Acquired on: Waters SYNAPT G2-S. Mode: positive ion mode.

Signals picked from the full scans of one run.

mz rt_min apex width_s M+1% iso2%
703.567 13.35 7.3e2 23 - -
327.230 13.35 6.8e2 33 - -
758.535 13.35 6.8e2 17 - -
340.295 13.35 6.5e2 45 - -
393.298 13.35 5.9e2 14 - -
811.582 13.35 5.8e2 61 - -
736.611 13.35 5.5e2 42 - -
843.626 13.35 5.4e2 36 - -
533.420 13.35 5.2e2 33 - -
311.256 13.40 1.6e3 31 - -
122.964 13.40 9.5e2 59 - -
745.533 13.40 8.4e2 61 - -
685.205 13.40 8.2e2 64 - -
940.690 13.40 7.2e2 50 - -
1005.689 13.40 6.5e2 32 - -
355.284 13.40 6.1e2 19 - -
166.135 13.40 5.6e2 77 - -
139.124 13.40 5.6e2 32 - -
580.532 13.44 7.4e2 102 - -
831.579 13.44 6.2e2 58 - -
491.373 13.44 5.8e2 48 - -
701.552 13.44 5.4e2 31 - -
175.098 13.47 1.2e3 81 - -
757.591 13.47 9.0e2 40 - -
923.676 13.47 8.2e2 64 - -
799.607 13.47 8.2e2 54 - -
797.626 13.47 7.8e2 25 - -
967.700 13.47 7.5e2 31 - -
733.528 13.47 7.1e2 16 - -
759.555 13.47 7.1e2 56 - -
743.580 13.47 6.9e2 73 - -
521.385 13.47 6.6e2 44 - -
121.077 13.47 6.6e2 31 - -
968.716 13.47 5.9e2 65 - -
68.050 13.47 5.7e2 39 - -
70.066 13.47 5.4e2 79 - -
153.114 13.50 4.7e3 81 - -
111.092 13.50 3.8e3 106 - -
126.103 13.50 2.3e3 88 - -
155.130 13.50 2.2e3 88 - -
192.125 13.50 2.0e3 79 - -
165.114 13.50 1.8e3 77 - -
177.114 13.50 1.7e3 62 - -
114.103 13.50 1.0e3 98 - -
280.097 13.50 9.6e2 180 - -
162.103 13.50 8.2e2 71 - -
231.136 13.50 7.8e2 45 - -
367.336 13.50 7.1e2 107 - -
523.473 13.50 7.1e2 66 - -
196.156 13.50 6.5e2 73 - -
154.135 13.50 6.2e2 13 - -
113.108 13.50 5.3e2 39 - -
138.103 13.54 2.6e3 95 - -
552.507 13.54 2.2e3 109 - -
97.077 13.54 1.1e3 79 - -
741.563 13.54 7.9e2 58 - -
722.551 13.54 6.8e2 41 - -
233.152 13.54 6.7e2 66 - -
788.586 13.54 6.1e2 11 - -
550.629 13.57 4.9e3 23 31 -
645.541 13.57 9.0e2 17 - -
792.636 13.57 8.3e2 48 - -
220.157 13.57 8.0e2 42 - -
969.709 13.57 7.6e2 39 - -
967.674 13.57 6.6e2 25 - -
693.532 13.57 5.6e2 33 - -
124.088 13.63 3.0e3 104 - -
341.306 13.63 1.1e3 104 - -
814.574 13.63 1.0e3 59 - -
429.240 13.63 7.4e2 50 - -
169.145 13.63 6.9e2 75 - -
187.098 13.63 6.2e2 50 - -
149.024 13.63 6.0e2 48 - -
710.597 13.63 5.3e2 28 - -
122.072 13.66 2.4e3 90 - -
270.280 13.66 1.9e3 14 - -
717.518 13.66 8.2e2 16 - -
736.609 13.66 7.9e2 59 - -
982.675 13.66 7.8e2 21 - -
735.523 13.66 7.0e2 54 - -
216.124 13.66 6.8e2 73 - -
393.299 13.66 6.7e2 19 - -
947.697 13.66 6.6e2 87 - -
441.325 13.66 6.4e2 23 - -
679.564 13.66 6.3e2 81 - -
479.374 13.66 6.3e2 41 - -
970.728 13.66 5.4e2 16 - -
939.689 13.70 1.1e3 68 - -
942.684 13.70 9.0e2 25 - -
282.280 13.70 8.5e2 39 - -
705.578 13.70 8.1e2 50 - -
881.688 13.70 7.6e2 39 - -
696.649 13.70 7.0e2 21 - -
615.499 13.70 6.3e2 23 - -
903.718 13.70 6.1e2 49 - -
913.644 13.70 5.9e2 16 - -
973.701 13.70 5.5e2 14 - -
369.352 13.73 3.6e3 114 32 -
467.373 13.73 1.4e3 83 - -
761.578 13.73 1.1e3 27 - -
219.136 13.73 8.7e2 52 - -
897.674 13.73 7.6e2 98 - -
772.613 13.73 6.9e2 50 - -
899.663 13.73 6.3e2 9 - -
715.548 13.73 5.4e2 39 - -
575.504 13.76 2.7e3 99 - -
150.103 13.76 2.0e3 77 - -
338.342 13.76 1.3e3 18 - -
799.596 13.76 9.2e2 18 - -
773.564 13.76 8.6e2 15 - -
143.960 13.76 8.0e2 18 - -
953.742 13.76 6.0e2 27 - -
924.685 13.76 5.7e2 29 - -
112.088 13.82 4.0e3 77 - -
97.969 13.82 3.9e3 9 - -
151.099 13.82 3.8e3 95 - -
110.072 13.82 3.4e3 81 - -
136.088 13.82 2.8e3 77 - -
149.083 13.82 2.7e3 75 - -
137.083 13.82 2.2e3 57 - -
113.964 13.82 1.9e3 16 - -
148.087 13.82 1.6e3 68 - -
194.141 13.82 1.6e3 77 - -
141.959 13.82 1.5e3 14 - -
179.130 13.82 1.3e3 50 - -
666.641 13.82 1.2e3 22 42 -
152.119 13.82 1.1e3 72 - -
161.083 13.82 1.1e3 46 - -
792.639 13.82 1.1e3 27 - -
453.785 13.82 1.0e3 14 - -
202.109 13.82 9.8e2 52 - -
191.129 13.82 9.3e2 37 - -
650.645 13.82 9.1e2 23 - -
729.559 13.82 8.9e2 25 - -
164.119 13.82 8.7e2 52 - -
229.120 13.82 8.6e2 23 - -
135.067 13.82 7.9e2 64 - -
188.093 13.82 7.4e2 84 - -
125.083 13.82 7.2e2 66 - -
955.652 13.82 7.1e2 20 - -
825.630 13.82 7.0e2 21 - -
95.061 13.82 6.7e2 82 - -
85.077 13.82 6.5e2 75 - -
717.556 13.82 6.4e2 29 - -
756.631 13.82 6.0e2 34 - -
107.061 13.82 6.0e2 23 - -
743.523 13.82 5.5e2 16 - -
608.570 13.82 5.4e2 37 - -
931.697 13.82 5.3e2 39 - -
935.735 13.82 5.2e2 32 - -
204.125 13.85 1.2e3 50 - -
111.079 13.85 1.1e3 25 - -
139.099 13.85 1.1e3 70 - -
123.092 13.85 9.0e2 73 - -
753.585 13.85 8.7e2 21 - -
206.141 13.85 8.6e2 52 - -
698.592 13.85 8.4e2 81 - -
189.114 13.85 7.6e2 60 - -
923.702 13.85 7.2e2 33 84 -
857.596 13.85 6.7e2 29 - -
181.109 13.85 6.3e2 81 - -
846.650 13.85 6.3e2 14 - -
221.151 13.85 6.0e2 46 - -
218.141 13.85 5.6e2 34 - -
603.535 13.89 6.0e3 79 - -
178.110 13.89 2.0e3 75 - -
190.109 13.89 1.4e3 77 - -
549.488 13.89 1.3e3 81 - -
614.623 13.89 1.2e3 52 58 -
176.094 13.89 1.1e3 79 - -
619.516 13.89 9.6e2 16 - -
771.565 13.89 8.5e2 29 - -
181.145 13.89 7.7e2 81 - -
957.699 13.89 6.8e2 41 - -
193.146 13.89 6.2e2 96 - -
247.167 13.89 6.0e2 33 - -
869.622 13.89 5.8e2 48 - -
313.274 13.92 3.4e3 95 21 -
163.098 13.92 2.2e3 79 - -
134.072 13.92 1.5e3 32 - -
902.702 13.92 1.0e3 23 - -
217.121 13.92 9.7e2 66 - -
601.518 13.92 9.2e2 35 - -
895.648 13.92 8.5e2 35 - -
929.643 13.92 7.6e2 37 - -
869.594 13.92 6.3e2 25 - -
840.584 13.92 5.8e2 45 - -
297.218 13.92 5.8e2 39 - -
818.654 13.92 5.7e2 42 - -
441.320 13.92 5.5e2 23 - -
633.638 13.96 1.0e4 104 26 -
383.331 13.96 2.3e3 106 - -
717.514 13.96 9.6e2 33 - -
788.589 13.96 9.5e2 33 - -
787.601 13.96 9.0e2 46 - -
793.638 13.96 7.1e2 66 - -
164.094 13.96 6.1e2 64 - -
577.520 13.99 3.0e4 101 37 11
167.130 13.99 1.3e3 23 - -
899.694 13.99 9.0e2 75 - -
